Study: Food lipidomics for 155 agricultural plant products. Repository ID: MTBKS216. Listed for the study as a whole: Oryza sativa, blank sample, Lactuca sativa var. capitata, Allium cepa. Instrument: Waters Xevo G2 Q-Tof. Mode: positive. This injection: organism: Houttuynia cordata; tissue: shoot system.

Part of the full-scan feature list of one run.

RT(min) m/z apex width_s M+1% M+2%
6.91 1534.306 9.4e2 9 - -
6.91 901.741 8.1e2 13 - -
6.91 805.615 5.3e2 11 - -
6.91 964.807 4.6e2 11 - -
6.93 888.796 2.2e3 12 - -
6.93 920.784 1.6e3 8 - -
6.93 915.780 1.3e3 13 - -
6.93 1442.013 1.3e3 6 - -
6.93 854.743 1.0e3 26 - -
6.93 954.801 5.0e2 23 - -
6.96 984.844 1.7e3 7 - -
6.96 877.749 1.2e3 20 - -
6.96 687.605 8.3e2 11 - -
6.96 1023.877 8.3e2 10 - -
6.96 903.787 7.7e2 18 - -
6.96 775.708 7.3e2 33 - -
6.96 874.731 6.8e2 9 - -
6.96 1265.987 5.1e2 10 - -
6.96 779.663 5.0e2 10 - -
6.99 807.635 1.4e3 17 - -
6.99 397.383 1.1e3 8 - -
6.99 830.724 1.0e3 14 - -
6.99 869.778 9.0e2 11 - -
6.99 760.585 5.9e2 27 - -
6.99 955.819 5.1e2 12 94 -
6.99 169.130 4.8e2 16 - -
6.99 628.584 3.9e2 9 - -
6.99 998.839 3.9e2 12 - -
7.02 756.674 1.9e3 10 - -
7.02 749.646 1.4e3 9 - -
7.02 872.747 1.4e3 11 - -
7.02 857.757 1.3e3 20 54 -
7.02 899.786 1.2e3 9 - -
7.02 569.488 1.2e3 10 - -
7.02 417.372 9.7e2 8 - -
7.02 870.761 7.7e2 12 - -
7.02 852.751 6.9e2 6 - -
7.02 947.823 6.4e2 7 - -
7.02 780.566 4.1e2 13 - -
7.05 391.284 1.4e3 74 - -
7.05 784.576 1.2e3 28 - -
7.05 1216.985 1.0e3 6 - -
7.05 929.822 8.2e2 12 - -
7.05 188.957 8.1e2 19 - -
7.05 917.776 6.4e2 24 - -
7.07 1245.010 2.0e3 8 73 -
7.07 756.705 1.6e3 7 - -
7.07 729.673 1.2e3 8 - -
7.07 772.651 1.1e3 7 - -
7.07 951.806 1.0e3 13 - -
7.07 338.313 1.0e3 4 - -
7.07 627.575 1.0e3 18 - -
7.07 842.703 9.0e2 12 - -
7.07 1321.046 8.9e2 6 - -
7.07 952.797 7.0e2 16 - -
7.07 427.378 5.2e2 12 - -
7.09 702.639 1.4e3 6 - -
7.09 928.786 1.1e3 13 - -
7.09 1011.850 9.7e2 14 - -
7.09 782.571 9.4e2 23 - -
7.09 575.528 6.2e2 6 - -
7.09 203.179 4.9e2 6 - -
7.09 167.033 4.2e2 23 - -
7.11 1283.007 2.1e3 6 91 -
7.11 914.768 1.5e3 11 - -
7.11 936.796 1.4e3 13 - -
7.11 902.818 5.6e2 13 - -
7.11 171.152 5.3e2 15 - -
7.11 835.687 4.0e2 15 - -
7.12 1164.875 1.6e3 5 - -
7.12 1309.022 1.4e3 8 100 84
7.12 711.622 1.4e3 21 - -
7.12 997.840 1.2e3 9 - -
7.12 815.718 1.0e3 10 - -
7.12 806.709 5.3e2 16 - -
7.12 1288.052 5.2e2 11 - -
7.12 594.502 3.9e2 12 - -
7.15 1007.832 1.8e3 11 - -
7.15 1273.050 1.7e3 10 - -
7.15 1240.969 1.2e3 8 109 -
7.15 1036.833 8.5e2 10 - -
7.15 595.469 4.3e2 9 - -
7.18 904.739 2.0e3 10 78 -
7.18 1022.845 1.8e3 12 39 -
7.18 919.778 1.4e3 10 - -
7.18 946.777 1.4e3 11 - -
7.18 1021.843 1.3e3 14 - -
7.18 1267.981 1.3e3 10 - -
7.18 741.650 8.5e2 14 - -
7.18 969.841 8.1e2 9 - -
7.18 684.616 6.8e2 8 - -
7.18 878.754 6.4e2 15 - -
7.18 823.746 6.0e2 9 - -
7.18 802.683 6.0e2 9 - -
7.18 751.664 4.7e2 11 - -
7.18 688.488 3.9e2 13 - -
7.21 700.653 2.1e3 8 - -
7.21 766.650 1.7e3 22 - -
7.21 777.660 1.5e3 10 - -
7.21 1000.855 1.5e3 8 - -
